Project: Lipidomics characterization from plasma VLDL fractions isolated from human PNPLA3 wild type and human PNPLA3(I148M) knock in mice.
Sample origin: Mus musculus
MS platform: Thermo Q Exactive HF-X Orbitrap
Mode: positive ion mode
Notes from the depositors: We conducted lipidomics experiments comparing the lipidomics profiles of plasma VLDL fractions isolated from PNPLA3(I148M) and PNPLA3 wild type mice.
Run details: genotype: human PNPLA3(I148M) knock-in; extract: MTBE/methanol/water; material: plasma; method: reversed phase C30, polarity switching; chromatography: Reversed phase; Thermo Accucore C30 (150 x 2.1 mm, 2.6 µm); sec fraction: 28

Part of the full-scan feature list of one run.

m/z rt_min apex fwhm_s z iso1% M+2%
510.3926 5.93 1.2e6 13 1 30 -
538.3876 6.06 4.6e6 12 1 30 -
284.2948 6.42 1.9e6 28 1 20 -
267.1065 6.53 3.1e6 21 1 10 -
253.0908 6.53 3.1e6 21 1 10 -
408.3087 6.53 1.4e6 20 - - -
230.9888 6.53 1.2e6 5 - - -
261.1098 6.59 1.9e6 529 - - -
337.1046 6.59 1.8e6 50 1 21 -
228.1960 6.66 2.2e6 111 - - -
230.9888 6.66 1.2e6 5 - - -
701.6200 6.68 1.9e7 49 1 49 -
223.0701 6.68 3.5e6 8 1 5 39
789.6838 6.69 3.1e6 8 1 53 13
699.6045 6.69 1.3e6 49 1 49 -
745.6575 6.71 2.5e6 5 - - -
725.6084 6.71 1.4e6 15 - - -
413.2664 6.81 2.1e6 23 1 28 -
391.2843 6.83 2.9e6 27 1 28 -
393.2978 6.95 1.5e6 6 1 23 -
552.4030 7.02 5.2e6 9 1 33 7
681.6513 7.39 6.7e6 44 1 49 12
703.6310 7.39 6.0e6 112 1 40 9
338.3417 7.46 1.8e6 135 1 29 -
223.0701 8.37 2.8e6 5 1 5 39
789.6838 8.37 2.4e6 6 1 55 14
723.6020 8.39 1.2e7 10 1 51 13
745.6576 8.39 2.4e6 7 1 41 -
271.1516 8.39 1.7e6 338 - - -
225.0959 8.39 1.3e6 300 1 8 11
755.5612 8.80 3.4e6 7 1 51 13
480.2782 8.80 2.1e6 7 1 27 -
498.2888 8.80 1.6e6 7 1 27 -
580.4344 8.87 1.3e6 11 1 37 9
393.3392 9.90 1.5e6 14 - - -
657.5938 10.27 2.7e6 37 - - -
778.5394 10.38 1.4e6 10 1 47 -
780.5549 10.43 4.4e6 11 1 48 14
679.5758 10.49 1.7e6 42 - - -
701.5608 10.58 1.3e7 10 1 43 11
